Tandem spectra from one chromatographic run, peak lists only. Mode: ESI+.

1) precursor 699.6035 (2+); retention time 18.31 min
[105.0699=798 117.0699=175 131.0854=243 355.2972=100 382.3094=328 384.3268=1000 399.3357=344 400.3591=474 401.3509=276 701.1470=101]

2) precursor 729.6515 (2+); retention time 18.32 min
[105.0698=498 117.0697=283 131.0857=363 384.3255=1000 385.3288=377 386.3419=234 401.3530=368 402.3538=216 412.3564=567 429.3835=260]

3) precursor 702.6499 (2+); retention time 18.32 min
[105.0698=497 117.0697=230 131.0853=326 355.2985=156 356.3019=126 358.3100=348 384.3254=902 385.3289=1000 401.3523=355 402.3552=459]

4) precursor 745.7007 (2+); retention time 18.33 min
[60.0809=226 105.0698=781 131.0854=238 384.3260=1000 385.3293=684 386.3414=651 387.3449=723 401.3532=643 402.3550=302 404.3692=206]

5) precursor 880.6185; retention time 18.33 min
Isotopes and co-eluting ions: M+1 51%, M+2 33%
[86.0963=73 104.1068=22 116.9678=65 121.0956=22 124.9998=40 184.0732=1000 195.0359=200 369.3003=22 572.7328=23 788.0582=23]

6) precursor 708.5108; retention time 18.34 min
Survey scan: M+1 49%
[91.9921=61 256.2678=52 272.0462=48 383.1387=128 439.2022=432 465.4334=44 495.2654=1000 551.3277=505 607.3904=327 663.4446=76]

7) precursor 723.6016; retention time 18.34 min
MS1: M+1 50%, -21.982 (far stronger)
[67.9325=24 68.0953=25 124.8405=31 291.0716=33 397.9587=31 459.4845=28 495.2643=37 496.2708=36 723.5995=1000]

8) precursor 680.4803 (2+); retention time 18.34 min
[100.1117=357 298.4518=134 302.0374=148 355.1512=142 379.3658=137 381.3832=244 439.2017=266 495.2660=1000 551.3263=470 607.3857=374]

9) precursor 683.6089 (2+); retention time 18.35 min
[100.1120=588 105.0698=298 131.0854=217 365.3606=238 381.3831=403 382.3864=905 383.3898=637 384.3254=1000 401.3517=338 647.6356=943]

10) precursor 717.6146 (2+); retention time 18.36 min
[105.0697=1000 131.0853=247 372.3251=221 384.3259=849 385.3278=459 386.3414=536 387.3443=767 401.3531=390 402.3546=225 417.3473=279]

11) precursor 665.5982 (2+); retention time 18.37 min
[55.0545=23 83.0853=34 100.1119=904 117.1384=214 364.3565=240 366.3723=238 381.3831=1000 383.3987=996 384.3235=25 647.6434=754]

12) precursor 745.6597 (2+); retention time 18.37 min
[60.0808=224 105.0697=800 122.0962=204 131.0854=260 384.3252=1000 385.3284=799 386.3413=647 387.3457=848 401.3524=685 402.3557=285]

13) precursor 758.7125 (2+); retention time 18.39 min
[74.0963=267 105.0697=424 122.0962=70 131.0853=111 355.2994=77 384.3254=557 386.3426=91 401.3519=293 414.3720=1000 431.3979=224]

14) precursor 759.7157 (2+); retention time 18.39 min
[59.0605=199 74.0963=366 105.0697=590 184.0732=344 384.3260=414 385.3289=492 401.3520=262 402.3567=185 414.3719=631 415.3759=1000]

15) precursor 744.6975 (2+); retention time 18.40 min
[60.0809=158 105.0698=498 131.0860=137 184.0735=131 384.3256=842 386.3411=1000 400.3586=130 401.3517=406 403.3683=245 667.6082=118]

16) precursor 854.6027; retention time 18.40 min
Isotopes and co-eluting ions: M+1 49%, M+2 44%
[60.0809=18 74.1030=13 86.0961=67 91.9912=22 104.1065=15 124.9989=32 184.0731=1000 831.5877=19]

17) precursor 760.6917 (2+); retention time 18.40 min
[60.0808=19 86.0963=81 124.9996=33 184.0732=1000 384.3248=22 401.3519=12]

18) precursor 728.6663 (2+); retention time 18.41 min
[105.0698=302 117.0699=99 122.0964=81 131.0853=188 145.1014=59 355.2987=101 384.3249=1000 386.3392=172 401.3513=395 665.5958=88]

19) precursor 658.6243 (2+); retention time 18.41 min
[105.0698=625 122.0962=84 358.3097=1000 359.3130=508 375.3361=181 376.3387=77 384.3239=183 385.3295=263 401.3517=67 402.3553=92]

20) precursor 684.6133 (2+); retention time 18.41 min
[100.1118=433 105.0698=497 117.0696=253 131.0855=300 382.3843=434 383.3884=344 384.3247=936 385.3290=1000 402.3531=503 648.6376=618]

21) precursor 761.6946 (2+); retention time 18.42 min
[60.0810=19 86.0963=87 104.1068=10 124.9996=29 184.0731=1000 185.0766=138 384.3271=14 385.3280=13]

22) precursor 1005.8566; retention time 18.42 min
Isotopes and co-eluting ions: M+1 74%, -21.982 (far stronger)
[91.9993=47 233.2726=50 356.9039=49 551.2341=51 637.3956=57 705.5883=1000 788.2310=49 1005.8560=962]

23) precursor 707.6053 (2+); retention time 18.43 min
[53.9044=48 68.8356=50 86.1604=52 105.8755=59 147.3332=50 197.2692=62 288.1474=65 299.0229=64 356.6338=60 707.6052=1000]

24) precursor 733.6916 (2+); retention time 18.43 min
[105.0698=641 131.0853=285 184.0732=646 384.3254=762 385.3279=1000 386.3357=480 387.3430=668 388.3470=598 401.3513=282 402.3554=510]

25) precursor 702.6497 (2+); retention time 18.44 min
[105.0697=431 117.0697=195 131.0853=237 356.3017=135 358.3096=301 384.3253=877 385.3288=1000 401.3517=391 402.3553=446 666.6006=139]

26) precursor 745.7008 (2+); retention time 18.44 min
[60.0808=192 105.0698=707 384.3249=1000 385.3286=590 386.3412=699 387.3441=710 401.3526=620 402.3552=241 404.3693=204 604.5411=284]

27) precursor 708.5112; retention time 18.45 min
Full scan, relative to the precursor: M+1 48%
[57.0704=21 376.0346=21 383.1400=79 439.2020=329 495.2650=1000 526.9789=20 546.1038=23 551.3273=483 607.3904=379 663.4512=93]

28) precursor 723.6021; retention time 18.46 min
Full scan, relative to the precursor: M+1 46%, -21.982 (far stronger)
[59.0492=38 114.9837=23 147.1455=27 163.0762=22 163.0919=23 200.0622=24 495.2662=31 496.2689=35 723.5995=1000]

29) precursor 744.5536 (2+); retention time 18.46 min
[60.0809=135 81.0697=155 95.0855=169 105.0698=507 117.0699=135 384.3253=814 386.3412=1000 401.3522=392 403.3673=267 603.5331=535]

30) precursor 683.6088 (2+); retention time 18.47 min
[100.1119=675 105.0697=401 131.0856=198 365.3597=243 381.3831=529 382.3862=932 383.3896=616 384.3255=985 401.3520=306 647.6349=1000]

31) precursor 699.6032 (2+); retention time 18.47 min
[105.0695=841 117.0696=179 122.0962=185 131.0854=250 355.2972=180 382.3090=284 384.3265=1000 399.3369=231 400.3610=376 401.3534=379]

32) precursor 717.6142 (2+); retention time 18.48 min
[105.0698=1000 122.0963=213 372.3265=228 384.3257=922 385.3280=417 386.3415=598 387.3445=708 401.3523=340 402.3546=249 417.3474=227]

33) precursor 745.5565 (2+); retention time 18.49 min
[83.0852=254 105.0697=726 131.0852=259 384.3257=1000 385.3286=637 386.3411=718 387.3452=625 401.3540=575 402.3551=254 604.5367=907]

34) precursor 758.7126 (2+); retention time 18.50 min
[74.0964=346 105.0698=449 117.0697=96 131.0855=115 355.2998=93 384.3253=632 386.3406=108 401.3521=273 414.3722=1000 431.3992=211]

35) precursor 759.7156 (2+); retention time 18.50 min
[59.0605=297 74.0963=602 105.0698=546 184.0731=301 384.3249=415 385.3285=535 402.3555=214 414.3718=699 415.3756=1000 431.3971=256]

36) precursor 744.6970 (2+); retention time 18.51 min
[69.0699=206 81.0698=194 83.0854=191 95.0854=233 105.0697=530 384.3258=846 386.3409=1000 401.3515=392 403.3676=247 603.5337=863]

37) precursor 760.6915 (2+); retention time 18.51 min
[60.0809=20 86.0963=69 105.0695=12 124.9996=27 184.0732=1000 355.2990=11 384.3256=76 401.3524=41 415.3758=10 665.5999=16]

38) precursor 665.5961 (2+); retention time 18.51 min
[83.0853=58 95.0853=20 100.1119=956 117.1385=207 364.3563=231 366.3725=236 381.3832=1000 383.3989=972 629.6334=20 647.6442=660]

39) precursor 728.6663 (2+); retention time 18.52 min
[105.0697=288 117.0695=146 131.0850=231 145.1011=89 355.2989=147 384.3255=1000 386.3415=168 401.3529=458 647.6318=72 665.5952=83]

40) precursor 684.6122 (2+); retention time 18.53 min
[100.1121=362 105.0698=566 131.0853=335 358.3105=299 382.3881=384 383.3892=386 384.3256=1000 385.3286=804 402.3582=320 648.6370=611]

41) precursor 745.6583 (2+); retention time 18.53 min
[105.0698=671 131.0854=293 384.3253=1000 385.3278=718 386.3408=801 387.3435=918 401.3527=602 402.3540=262 404.3693=263 604.5336=812]

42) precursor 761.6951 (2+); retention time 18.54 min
[60.0808=24 86.0963=71 105.0697=18 124.9995=29 184.0731=1000 185.0766=143 384.3250=48 385.3295=56 401.3516=31 402.3550=29]

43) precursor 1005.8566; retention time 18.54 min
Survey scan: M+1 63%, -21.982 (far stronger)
[112.0218=60 174.0485=64 181.9790=62 348.6948=67 705.5889=949 1005.8585=1000]

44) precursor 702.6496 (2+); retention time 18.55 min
[105.0697=433 117.0698=187 131.0853=261 355.2984=155 356.3037=136 358.3096=369 384.3256=960 385.3289=1000 401.3521=410 402.3552=427]

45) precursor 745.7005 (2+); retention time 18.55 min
[105.0697=592 131.0854=219 384.3252=1000 385.3294=576 386.3412=718 387.3445=750 401.3544=624 402.3563=338 403.3663=181 604.5357=611]

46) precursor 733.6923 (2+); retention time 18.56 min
[105.0697=370 384.3259=599 385.3279=1000 386.3337=312 387.3427=459 388.3482=530 389.3497=229 401.3520=337 402.3563=490 666.6011=248]

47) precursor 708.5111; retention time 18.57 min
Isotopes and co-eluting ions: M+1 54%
[57.0699=38 91.9970=28 100.1120=34 321.6811=30 383.1417=63 439.2019=381 495.2653=1000 551.3276=667 607.3884=434 663.4515=145]

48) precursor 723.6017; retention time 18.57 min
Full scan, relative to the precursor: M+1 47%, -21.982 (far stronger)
[59.0495=26 59.0603=24 60.0810=30 110.1134=25 223.9664=25 327.6725=28 723.5989=1000]

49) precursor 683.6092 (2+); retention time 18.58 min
[100.1119=633 105.0698=333 131.0853=230 365.3604=235 381.3828=427 382.3863=1000 383.3895=675 384.3255=896 401.3518=306 647.6342=976]

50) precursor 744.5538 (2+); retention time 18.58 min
[60.0810=174 81.0698=106 105.0698=553 131.0853=127 355.2989=127 384.3256=854 386.3411=1000 401.3526=382 403.3682=211 603.5347=408]

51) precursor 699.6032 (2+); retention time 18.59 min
[91.9914=169 105.0698=774 122.0961=233 131.0851=246 143.0851=157 382.3107=534 384.3267=1000 399.3368=199 400.3564=315 401.3522=451]

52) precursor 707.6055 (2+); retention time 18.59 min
[100.1116=79 157.7893=63 184.0726=81 272.5976=66 349.1912=64 456.8209=74 484.4976=78 485.8719=64 665.1501=67 707.6052=1000]

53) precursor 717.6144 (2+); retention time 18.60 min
[105.0697=1000 131.0854=206 372.3250=199 384.3257=815 385.3275=387 386.3406=568 387.3436=665 401.3520=388 402.3539=203 404.3699=202]

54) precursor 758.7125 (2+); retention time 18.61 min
[74.0964=400 105.0697=471 117.0693=96 131.0855=128 355.2981=84 384.3249=650 386.3404=118 401.3513=341 414.3720=1000 431.3990=240]

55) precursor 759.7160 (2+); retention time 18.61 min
[59.0605=411 74.0964=578 105.0697=665 384.3246=587 385.3286=586 401.3534=242 402.3558=345 414.3726=694 415.3753=1000 432.4046=272]

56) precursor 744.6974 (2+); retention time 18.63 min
[60.0809=160 105.0698=499 117.0697=92 122.0963=97 131.0852=135 384.3252=747 386.3409=1000 401.3520=368 403.3678=225 603.5376=166]

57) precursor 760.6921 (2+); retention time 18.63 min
[59.0606=22 60.0808=38 86.0962=78 105.0697=48 124.9996=32 184.0731=1000 355.2970=29 384.3252=178 401.3512=109 665.5950=38]

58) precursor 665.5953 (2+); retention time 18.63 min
[55.0543=25 83.0855=59 100.1119=1000 105.0693=21 117.1384=226 364.3568=216 366.3726=223 381.3832=973 383.3987=983 647.6439=586]

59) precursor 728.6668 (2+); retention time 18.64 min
[91.9977=58 105.0699=265 117.0700=159 131.0853=132 355.2978=108 384.3255=1000 386.3394=187 401.3513=432 647.6354=51 665.5973=64]

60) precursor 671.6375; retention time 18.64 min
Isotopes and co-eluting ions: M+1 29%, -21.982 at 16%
[91.9979=449 105.0696=936 265.2514=564 266.2552=397 372.3246=1000 384.3256=684 413.4068=341 483.0503=403 591.0947=333 650.4718=417]

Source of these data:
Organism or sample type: Homo sapiens
Instrument: Thermo Q Exactive Orbitrap
Run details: genotype: wild type; method: reversed phase C30, positive mode; time: 24 hours; treatment: 13C3 serine tracer; material: lung cancer cells; strain: A549
Data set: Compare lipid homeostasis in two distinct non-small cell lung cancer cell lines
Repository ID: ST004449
